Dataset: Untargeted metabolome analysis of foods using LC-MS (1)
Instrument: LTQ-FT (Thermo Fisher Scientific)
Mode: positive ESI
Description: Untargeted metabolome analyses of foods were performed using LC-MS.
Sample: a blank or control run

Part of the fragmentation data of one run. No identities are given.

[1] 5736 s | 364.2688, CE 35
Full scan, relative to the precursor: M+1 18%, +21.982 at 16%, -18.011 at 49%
[116.9332:11]|[118.8852:13]|[133.0895:9]|[138.9751:13]|[152.9312:6]|[191.1390:5]|[197.2281:13]|[199.0884:26]|[217.2499:7]|[229.0982:21]|[240.8429:8]|[259.2823:12]|[261.1697:7]|[262.3179:5]|[267.0243:9]|[268.7759:11]|[280.3152:21]|[289.3550:10]|[300.7455:7]|[315.1015:35]|[318.7797:6]|[319.9558:22]|[328.1600:26]|[328.9773:12]|[346.2585:100]|[347.1758:66]|[355.8427:5]

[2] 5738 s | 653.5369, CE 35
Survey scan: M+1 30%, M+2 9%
[323.2212:4]|[389.0668:6]|[401.3624:14]|[441.4601:4]|[443.2881:11]|[599.6419:10]|[635.6923:100]|[636.6597:8]

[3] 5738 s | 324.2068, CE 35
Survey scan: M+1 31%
[268.1823:100]

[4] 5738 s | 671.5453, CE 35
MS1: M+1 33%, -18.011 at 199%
[265.2418:14]|[275.7567:4]|[343.3981:11]|[417.9104:11]|[485.4449:7]|[512.0729:6]|[538.6545:7]|[552.3094:4]|[597.4006:5]|[625.0610:5]|[627.5484:15]|[629.4442:15]|[649.4887:19]|[653.5269:100]

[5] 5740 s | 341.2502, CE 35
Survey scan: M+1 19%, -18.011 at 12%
[143.0302:6]|[211.1219:7]|[245.2840:4]|[247.1828:6]|[323.2848:100]

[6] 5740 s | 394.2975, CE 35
[137.0455:83]|[160.8134:23]|[177.2105:81]|[201.1187:23]|[257.2740:65]|[266.2260:49]|[322.2424:11]|[334.3080:50]|[349.3861:56]|[352.3984:15]|[358.8680:100]|[375.3806:17]|[376.2190:22]

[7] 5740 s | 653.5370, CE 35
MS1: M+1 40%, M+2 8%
[201.0032:8]|[313.3569:7]|[345.2449:7]|[387.1695:11]|[389.2933:7]|[401.3235:7]|[403.3435:19]|[439.3177:4]|[441.4518:5]|[589.4742:4]|[607.4096:6]|[609.5351:5]|[635.6431:100]

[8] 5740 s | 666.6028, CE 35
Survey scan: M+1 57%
[279.8185:89]|[293.2550:31]|[312.8577:13]|[323.3168:14]|[409.4966:23]|[413.3255:8]|[457.1714:10]|[536.2111:6]|[567.4273:17]|[574.0673:6]|[584.1364:15]|[595.6323:21]|[631.0992:29]|[635.2571:7]|[645.1130:16]|[648.2366:100]|[649.8145:30]|[659.5233:34]

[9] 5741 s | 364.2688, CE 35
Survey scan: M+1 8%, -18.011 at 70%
[105.0855:6]|[108.9766:34]|[142.9402:8]|[148.9889:30]|[170.9317:12]|[178.8559:17]|[203.1306:7]|[209.2028:25]|[214.9370:12]|[229.0083:23]|[239.0891:7]|[241.2449:14]|[250.0811:13]|[255.3169:15]|[287.0303:16]|[290.3092:8]|[293.0709:8]|[305.2316:7]|[311.3585:20]|[313.0287:7]|[315.3509:14]|[317.1420:6]|[319.8328:8]|[323.0495:30]|[328.7623:48]|[333.0391:79]|[346.2355:100]|[347.1214:34]

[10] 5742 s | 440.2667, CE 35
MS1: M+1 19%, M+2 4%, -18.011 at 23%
[146.8945:7]|[171.1935:14]|[181.2044:9]|[203.2007:6]|[259.3246:12]|[283.2491:5]|[297.7241:5]|[339.3721:4]|[343.3774:5]|[346.3741:7]|[353.4250:33]|[357.0812:18]|[363.3804:6]|[375.1813:7]|[386.0916:4]|[386.7669:12]|[391.4094:5]|[394.0401:4]|[397.8813:5]|[404.1400:9]|[404.9350:9]|[408.4206:5]|[409.4742:7]|[422.1887:100]|[423.2931:15]|[424.2747:5]

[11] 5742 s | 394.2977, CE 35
[128.0303:59]|[139.1750:22]|[141.0376:52]|[164.9051:35]|[186.9912:30]|[190.2088:59]|[201.1171:100]|[207.0918:30]|[211.0697:22]|[217.0714:44]|[222.8615:32]|[235.2220:49]|[295.2590:69]|[312.1050:52]|[315.7223:41]|[316.6861:93]|[325.0886:97]|[327.0555:45]|[332.3552:34]|[340.2004:25]|[345.3168:66]|[350.1656:57]|[352.7334:100]|[358.3154:86]|[359.3501:55]|[366.2357:72]|[376.4547:97]|[389.2278:45]

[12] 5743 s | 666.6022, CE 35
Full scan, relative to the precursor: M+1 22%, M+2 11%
[309.1429:100]|[357.1307:43]|[391.8215:62]|[621.0710:41]|[648.4645:51]

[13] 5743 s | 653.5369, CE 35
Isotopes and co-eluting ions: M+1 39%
[190.9664:6]|[369.4442:11]|[383.4122:8]|[387.3589:7]|[389.2820:5]|[400.9597:8]|[429.9567:5]|[443.2935:8]|[445.5123:10]|[581.9868:10]|[599.6426:7]|[635.4919:100]

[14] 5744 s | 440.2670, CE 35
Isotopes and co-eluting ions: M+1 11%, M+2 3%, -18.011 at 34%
[144.9317:6]|[174.9630:6]|[276.9688:6]|[281.2159:8]|[284.1229:5]|[291.2969:5]|[299.1252:4]|[330.3118:6]|[344.3147:8]|[346.1821:7]|[353.2874:7]|[357.2818:5]|[362.0711:8]|[365.8922:9]|[386.3121:6]|[390.2633:4]|[391.2113:9]|[393.7625:4]|[394.3794:6]|[397.8374:5]|[404.9725:25]|[408.2450:5]|[409.3293:10]|[422.0708:100]|[423.2462:20]|[425.3506:13]

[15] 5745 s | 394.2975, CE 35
[131.0003:18]|[135.1510:9]|[141.0514:7]|[149.1123:35]|[166.1493:34]|[170.8087:7]|[182.9876:7]|[189.0694:19]|[197.1322:20]|[241.8843:9]|[265.0648:22]|[310.2295:13]|[311.6894:16]|[321.0023:29]|[326.9371:7]|[338.1941:28]|[341.3359:36]|[353.2282:21]|[359.4046:24]|[363.4040:17]|[376.1072:100]|[377.3370:32]

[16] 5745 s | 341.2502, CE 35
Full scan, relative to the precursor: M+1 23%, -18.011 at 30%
[142.9218:7]|[157.0656:5]|[169.0331:5]|[183.0979:4]|[187.1102:4]|[210.9992:10]|[270.2392:4]|[295.3260:5]|[323.2912:100]

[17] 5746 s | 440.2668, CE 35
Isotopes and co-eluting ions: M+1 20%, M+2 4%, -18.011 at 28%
[147.1212:13]|[156.9568:14]|[167.1048:9]|[169.0867:16]|[175.1664:8]|[193.1444:13]|[211.0494:14]|[219.2639:8]|[231.2736:12]|[241.0384:24]|[245.2475:33]|[254.0876:14]|[259.2468:12]|[261.3154:13]|[283.2625:15]|[335.1753:27]|[353.2752:26]|[365.9105:14]|[370.2419:10]|[371.1369:10]|[387.0543:46]|[393.2118:17]|[404.7994:56]|[408.1105:10]|[421.2558:13]|[422.1989:100]|[422.8224:16]|[424.0907:13]

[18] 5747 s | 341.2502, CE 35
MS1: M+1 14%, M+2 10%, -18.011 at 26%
[121.0369:6]|[135.0769:5]|[193.1350:5]|[211.0157:11]|[305.2202:9]|[323.2223:100]

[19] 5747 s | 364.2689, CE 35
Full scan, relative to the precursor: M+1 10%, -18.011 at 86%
[111.1321:9]|[112.9493:10]|[120.9342:8]|[123.0451:9]|[141.1649:5]|[164.9044:30]|[168.8759:25]|[179.1237:11]|[218.9917:28]|[228.9085:6]|[264.7677:6]|[279.1993:5]|[295.3093:23]|[297.2672:5]|[299.2816:8]|[304.1890:25]|[310.8994:15]|[319.3461:8]|[320.3560:23]|[322.6503:14]|[323.2930:16]|[329.2191:47]|[330.3623:15]|[333.1028:57]|[336.2632:8]|[345.9695:100]|[346.9493:92]

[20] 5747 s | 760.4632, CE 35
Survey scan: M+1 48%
[225.2471:6]|[249.1196:11]|[267.1894:6]|[287.0084:4]|[373.3237:29]|[401.0589:18]|[463.2178:12]|[489.2835:6]|[548.9965:5]|[568.4733:4]|[639.0916:37]|[639.7501:13]|[699.4642:9]|[717.5703:10]|[719.3575:8]|[743.2449:100]

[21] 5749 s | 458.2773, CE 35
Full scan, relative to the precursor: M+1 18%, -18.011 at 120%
[355.2586:6]|[427.3467:10]|[440.0808:43]|[441.1732:100]

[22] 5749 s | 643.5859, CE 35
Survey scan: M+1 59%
[240.8398:67]|[285.0991:24]|[286.1423:49]|[403.9820:51]|[507.5327:21]|[526.0261:100]|[583.4831:23]|[608.4258:62]|[624.6257:33]|[625.7115:70]

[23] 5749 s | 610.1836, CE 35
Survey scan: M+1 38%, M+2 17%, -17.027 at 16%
[220.7493:13]|[267.1617:9]|[281.2549:15]|[321.2704:5]|[326.9480:10]|[355.1586:100]|[399.3580:4]|[542.3636:4]|[564.4653:6]|[567.9443:5]|[591.5742:12]|[592.8315:28]

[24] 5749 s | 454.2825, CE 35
[134.9637:11]|[161.1589:15]|[173.1706:17]|[184.9618:8]|[204.9357:11]|[214.9836:25]|[242.8700:10]|[251.0683:9]|[294.8607:9]|[305.3295:22]|[311.7594:16]|[313.1627:20]|[332.2388:21]|[340.2272:11]|[353.1056:38]|[363.6881:19]|[384.4419:8]|[393.4568:13]|[394.1057:15]|[397.4690:13]|[403.7589:10]|[405.4045:10]|[411.1030:11]|[418.9392:23]|[422.1621:20]|[436.0819:100]|[436.8257:29]|[437.4391:22]

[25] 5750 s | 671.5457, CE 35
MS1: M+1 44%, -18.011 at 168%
[265.1201:8]|[392.8284:7]|[401.1265:8]|[419.3055:18]|[490.5847:7]|[542.0791:11]|[545.4661:13]|[567.3200:14]|[576.4268:5]|[577.4625:5]|[596.2911:7]|[624.4283:9]|[640.7897:7]|[653.3771:100]|[654.1205:11]

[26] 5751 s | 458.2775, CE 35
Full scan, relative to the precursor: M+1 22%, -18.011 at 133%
[178.8456:4]|[225.0963:7]|[409.3531:9]|[411.7415:9]|[426.2377:8]|[427.2913:5]|[434.7451:8]|[440.2365:42]|[441.2664:100]

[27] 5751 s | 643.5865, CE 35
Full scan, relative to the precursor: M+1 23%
[329.3157:13]|[336.2131:9]|[373.2894:8]|[377.2996:14]|[391.2491:8]|[445.8599:71]|[463.9621:8]|[508.2597:10]|[515.0204:50]|[557.8525:33]|[566.2606:18]|[583.7111:25]|[586.6813:87]|[602.2237:33]|[623.1965:28]|[623.8189:42]|[625.1818:100]|[625.8822:32]

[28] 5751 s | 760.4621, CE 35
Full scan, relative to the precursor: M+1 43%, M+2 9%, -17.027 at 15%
[373.3519:5]|[551.2131:5]|[567.5678:5]|[637.7512:4]|[639.1974:28]|[655.6366:9]|[722.7584:5]|[725.3736:6]|[743.3775:100]

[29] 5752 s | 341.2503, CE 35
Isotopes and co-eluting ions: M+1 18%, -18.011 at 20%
[307.2320:6]|[325.3070:100]

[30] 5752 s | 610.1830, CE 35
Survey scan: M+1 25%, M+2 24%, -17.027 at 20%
[194.8715:5]|[264.9952:6]|[267.1186:14]|[281.0503:17]|[339.0787:5]|[355.0250:100]|[370.9327:16]|[414.8076:7]|[566.3829:5]|[593.2427:7]

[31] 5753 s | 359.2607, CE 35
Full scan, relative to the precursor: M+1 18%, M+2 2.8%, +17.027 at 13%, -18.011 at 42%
[251.2846:29]|[265.3149:12]|[323.3087:5]|[341.2779:100]

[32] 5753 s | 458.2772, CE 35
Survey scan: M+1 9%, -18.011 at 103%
[225.0857:4]|[275.0851:5]|[315.3119:7]|[363.0308:4]|[390.4309:5]|[395.1531:4]|[416.8098:5]|[422.2806:5]|[422.9990:5]|[424.0722:7]|[430.3928:12]|[431.6871:4]|[439.3790:10]|[440.3116:49]|[441.2855:100]

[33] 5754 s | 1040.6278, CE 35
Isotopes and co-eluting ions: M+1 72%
[309.2118:9]|[357.0891:9]|[463.1485:5]|[523.0912:15]|[529.4982:11]|[609.1612:11]|[708.7758:6]|[787.7053:5]|[802.8069:19]|[919.5696:49]|[938.3752:5]|[972.6459:20]|[1023.3340:100]

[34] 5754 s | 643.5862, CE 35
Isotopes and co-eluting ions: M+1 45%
[294.1862:22]|[345.2934:27]|[389.3239:34]|[407.4687:10]|[427.5132:11]|[449.2178:27]|[459.0542:73]|[467.4202:44]|[468.0232:22]|[496.3372:28]|[527.4962:100]|[529.2442:17]|[536.5680:14]|[547.4083:67]|[549.4045:20]|[562.6608:47]|[565.3083:10]|[573.2464:42]|[597.7495:28]|[599.2088:37]|[612.1124:10]|[625.5004:100]|[626.3229:58]|[631.7289:11]

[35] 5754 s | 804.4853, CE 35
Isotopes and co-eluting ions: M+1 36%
[295.1529:5]|[446.9523:5]|[639.3909:4]|[683.2839:12]|[787.3105:100]

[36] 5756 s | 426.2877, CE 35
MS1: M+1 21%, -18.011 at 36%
[122.8985:5]|[134.8384:8]|[139.1336:5]|[143.0283:7]|[168.9760:7]|[181.2207:5]|[195.2297:8]|[256.1033:6]|[269.1851:11]|[273.2853:12]|[281.2717:8]|[288.6981:11]|[297.3274:5]|[313.2696:6]|[314.2547:5]|[343.9310:10]|[355.1113:5]|[357.2495:15]|[359.1307:8]|[372.2040:5]|[373.1402:8]|[375.2357:7]|[379.1985:8]|[380.3412:12]|[390.0901:12]|[390.7982:21]|[408.0420:100]|[409.3554:15]

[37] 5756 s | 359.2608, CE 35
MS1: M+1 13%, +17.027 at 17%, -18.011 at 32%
[247.3017:4]|[251.2048:32]|[265.2529:13]|[341.2765:100]

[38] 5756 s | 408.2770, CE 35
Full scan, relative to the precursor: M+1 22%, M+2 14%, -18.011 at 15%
[151.0238:6]|[183.1223:18]|[188.9130:7]|[209.0118:6]|[216.9624:9]|[241.2904:11]|[242.9542:7]|[265.2715:10]|[267.2924:9]|[281.1950:7]|[308.2799:8]|[316.3423:23]|[316.9748:8]|[323.2718:10]|[334.9996:9]|[341.1924:20]|[342.9096:6]|[348.4019:8]|[350.2825:8]|[354.6652:7]|[357.1647:8]|[359.2061:47]|[368.2646:9]|[372.1856:31]|[373.4020:13]|[377.3365:29]|[390.3282:100]|[391.3057:32]

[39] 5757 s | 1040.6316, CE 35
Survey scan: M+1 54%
[355.1495:14]|[477.1078:31]|[485.4488:6]|[503.4277:9]|[550.6417:8]|[567.3093:30]|[633.6871:7]|[635.3035:5]|[637.3793:7]|[656.8827:11]|[699.1040:12]|[757.1608:11]|[785.4780:6]|[813.3096:17]|[919.4116:39]|[1021.8560:4]|[1023.4014:100]

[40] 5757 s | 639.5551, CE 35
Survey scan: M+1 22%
[190.7687:8]|[205.2265:15]|[287.1488:7]|[359.2119:10]|[369.4033:12]|[371.1895:18]|[372.4313:12]|[386.7946:9]|[387.4271:21]|[389.3384:43]|[397.1120:8]|[404.7320:7]|[407.0489:63]|[469.2286:8]|[513.7507:19]|[518.7913:15]|[539.0976:6]|[557.2718:5]|[563.2098:7]|[594.3940:12]|[595.3906:8]|[607.2809:7]|[608.4439:10]|[611.5125:37]|[621.5298:100]|[622.3019:15]|[623.7150:16]|[625.2653:20]

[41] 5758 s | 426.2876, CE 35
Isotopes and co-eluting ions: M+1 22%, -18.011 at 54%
[157.0465:15]|[184.2326:12]|[198.9643:15]|[208.1836:28]|[243.7800:8]|[282.2563:19]|[325.3054:18]|[339.2024:36]|[357.3942:23]|[367.8139:5]|[385.2922:11]|[390.6635:59]|[408.1660:100]|[409.1058:15]|[410.7954:16]

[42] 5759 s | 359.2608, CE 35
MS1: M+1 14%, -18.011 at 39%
[251.2119:26]|[265.3221:10]|[315.3309:5]|[341.2570:100]

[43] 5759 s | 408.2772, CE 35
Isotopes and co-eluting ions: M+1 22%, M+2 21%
[159.1300:5]|[171.0753:11]|[177.2056:7]|[183.1096:13]|[190.0534:6]|[201.0580:7]|[213.2039:5]|[233.0425:12]|[258.0091:6]|[263.2142:27]|[271.1238:18]|[285.1584:9]|[286.7548:14]|[289.0530:10]|[323.1451:9]|[327.3554:5]|[341.3120:29]|[343.1133:23]|[355.3790:32]|[359.2422:100]|[362.0698:10]|[363.3528:5]|[366.3559:6]|[371.8633:20]|[373.3088:10]|[374.4594:7]|[390.2499:82]|[391.4181:26]

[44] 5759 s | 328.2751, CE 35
[214.1058:4]|[250.2103:4]|[279.1878:10]|[282.1613:6]|[292.2646:5]|[297.1106:11]|[310.2441:100]

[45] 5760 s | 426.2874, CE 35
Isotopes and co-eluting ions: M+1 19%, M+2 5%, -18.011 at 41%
[127.1669:8]|[149.1724:13]|[184.8881:5]|[186.1539:12]|[215.9648:4]|[225.0834:7]|[232.9518:5]|[243.0609:6]|[251.9874:10]|[263.1981:19]|[265.3066:6]|[284.9716:9]|[297.1010:9]|[299.1548:13]|[319.0526:7]|[324.2571:7]|[325.8804:6]|[332.1300:5]|[337.9211:7]|[347.0390:12]|[380.1320:13]|[385.1223:23]|[390.8564:16]|[406.9796:22]|[408.3397:100]|[409.4328:29]

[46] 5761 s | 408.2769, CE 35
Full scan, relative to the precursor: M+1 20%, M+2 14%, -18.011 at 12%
[143.0435:7]|[147.0656:31]|[183.1959:9]|[201.1771:18]|[215.0338:7]|[217.2101:20]|[242.9850:11]|[251.0580:41]|[260.7826:15]|[265.2878:32]|[273.2331:8]|[285.1265:33]|[287.1890:30]|[318.9088:17]|[325.1684:7]|[337.3966:19]|[342.7205:6]|[355.0789:28]|[358.9550:48]|[359.7268:9]|[363.1474:15]|[365.0899:6]|[367.2113:18]|[372.7726:34]|[389.7280:80]|[390.4823:100]|[391.3323:42]|[393.2390:13]

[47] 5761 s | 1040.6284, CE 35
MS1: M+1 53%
[474.8695:5]|[477.0637:5]|[479.2595:8]|[488.8586:6]|[521.1605:5]|[584.6752:5]|[655.3940:7]|[759.5852:10]|[815.5892:4]|[847.2153:5]|[919.4381:9]|[935.7338:13]|[1022.8311:16]|[1023.4585:100]

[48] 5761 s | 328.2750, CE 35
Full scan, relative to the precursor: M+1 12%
[228.1843:4]|[250.2943:6]|[279.1427:8]|[282.3467:4]|[296.9899:8]|[310.2831:100]

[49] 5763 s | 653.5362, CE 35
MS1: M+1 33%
[383.1805:12]|[385.2697:5]|[389.1593:12]|[401.2169:7]|[403.3412:7]|[443.4565:5]|[471.3959:5]|[528.4629:7]|[563.8150:6]|[591.8163:5]|[599.4526:21]|[621.5965:7]|[635.6171:100]

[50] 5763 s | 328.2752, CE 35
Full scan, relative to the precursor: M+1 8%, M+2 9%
[214.2249:5]|[228.1327:6]|[250.2572:4]|[279.1862:7]|[297.1906:13]|[310.1832:100]

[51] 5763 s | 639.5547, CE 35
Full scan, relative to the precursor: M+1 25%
[215.8000:7]|[246.0666:21]|[255.2187:10]|[370.2670:5]|[371.2334:29]|[386.7948:7]|[387.4552:43]|[389.3911:100]|[404.7419:12]|[406.9559:24]|[413.3085:5]|[419.2873:5]|[435.3329:16]|[459.1146:5]|[502.1918:7]|[526.3426:13]|[565.5540:7]|[579.5327:9]|[581.1031:6]|[585.4145:23]|[593.4135:9]|[595.1691:18]|[598.4535:23]|[611.7324:27]|[621.5899:96]|[622.4099:19]|[623.1733:5]|[629.8522:15]
